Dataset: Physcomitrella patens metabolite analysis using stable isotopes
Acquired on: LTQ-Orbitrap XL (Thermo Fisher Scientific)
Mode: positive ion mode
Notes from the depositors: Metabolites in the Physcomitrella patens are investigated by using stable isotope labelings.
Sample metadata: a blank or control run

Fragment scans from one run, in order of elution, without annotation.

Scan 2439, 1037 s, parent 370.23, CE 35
310.20 1980;
311.20 2935;
324.88 2871;
327.04 2241;
329.00 10000;
347.42 1669;
352.04 4534;
352.94 4517;
354.01 3525;
355.04 5640

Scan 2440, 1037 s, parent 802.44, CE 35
605.78 1843;
674.25 10000;
729.99 5176;
763.76 863

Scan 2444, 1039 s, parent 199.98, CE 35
74.15 775;
158.01 2893;
158.99 10000;
159.99 585

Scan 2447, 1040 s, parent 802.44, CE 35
761.58 10000

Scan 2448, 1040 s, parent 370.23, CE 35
224.72 2471;
312.07 2744;
324.21 3555;
325.20 5469;
327.18 2203;
328.88 10000;
351.97 3640;
352.83 3682;
355.18 3413;
360.38 2788

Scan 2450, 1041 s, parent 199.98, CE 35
74.08 662;
158.02 2910;
158.97 10000;
159.96 656

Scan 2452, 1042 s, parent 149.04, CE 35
121.10 410;
133.01 10000

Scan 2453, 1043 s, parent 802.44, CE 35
591.18 10000;
748.47 8472;
766.88 7451

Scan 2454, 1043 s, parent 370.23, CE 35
307.08 2722;
324.20 3018;
325.23 7109;
329.09 10000;
343.16 1849;
346.89 1609;
350.05 1544;
352.05 8701;
353.06 3589;
355.05 5830

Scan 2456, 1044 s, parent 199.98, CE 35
74.12 666;
158.15 3752;
158.96 10000;
160.07 925

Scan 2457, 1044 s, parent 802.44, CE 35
721.71 1305;
757.07 9092;
766.46 5908;
782.50 10000

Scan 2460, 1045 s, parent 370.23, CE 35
307.24 1436;
324.03 6079;
325.03 4463;
328.17 1478;
329.13 10000;
346.04 1080;
346.96 1241;
352.04 4358;
353.02 1019;
354.96 3967

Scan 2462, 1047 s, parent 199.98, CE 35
74.05 691;
155.07 552;
158.19 3979;
158.95 10000;
159.98 722

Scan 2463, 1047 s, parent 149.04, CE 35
133.03 10000

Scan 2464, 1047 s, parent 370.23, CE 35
272.94 1368;
311.25 4912;
325.09 6904;
327.37 2036;
328.83 10000;
342.49 1407;
347.09 2585;
351.79 7090;
352.81 7178;
355.10 1890

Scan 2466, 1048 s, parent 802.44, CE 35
328.11 1671;
546.34 2991;
712.36 3320;
748.96 10000

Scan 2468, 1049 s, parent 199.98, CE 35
74.07 660;
158.14 3899;
159.00 10000;
159.94 646

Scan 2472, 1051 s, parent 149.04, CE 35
121.18 533;
133.08 10000

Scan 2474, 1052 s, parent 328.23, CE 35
283.18 10000;
284.22 1108;
285.86 417;
287.05 494;
287.97 517

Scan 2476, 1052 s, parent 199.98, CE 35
74.09 658;
158.94 10000;
176.82 413

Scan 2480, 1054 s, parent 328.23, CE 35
283.19 10000;
284.18 1088;
285.75 476;
286.90 573;
287.84 698

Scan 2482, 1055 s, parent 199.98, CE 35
74.15 408;
158.99 10000

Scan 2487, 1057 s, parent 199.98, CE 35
74.10 662;
159.00 10000

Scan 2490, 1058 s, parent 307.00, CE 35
265.90 10000;
283.62 969

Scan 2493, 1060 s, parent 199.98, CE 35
74.10 444;
158.97 10000

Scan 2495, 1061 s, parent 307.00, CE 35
265.87 10000;
283.83 649

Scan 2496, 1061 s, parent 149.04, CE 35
133.03 10000

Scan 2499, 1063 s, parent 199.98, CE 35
74.16 522;
158.99 10000

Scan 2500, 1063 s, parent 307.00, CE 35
265.99 10000;
283.60 831

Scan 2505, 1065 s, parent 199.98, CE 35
74.09 613;
158.96 10000
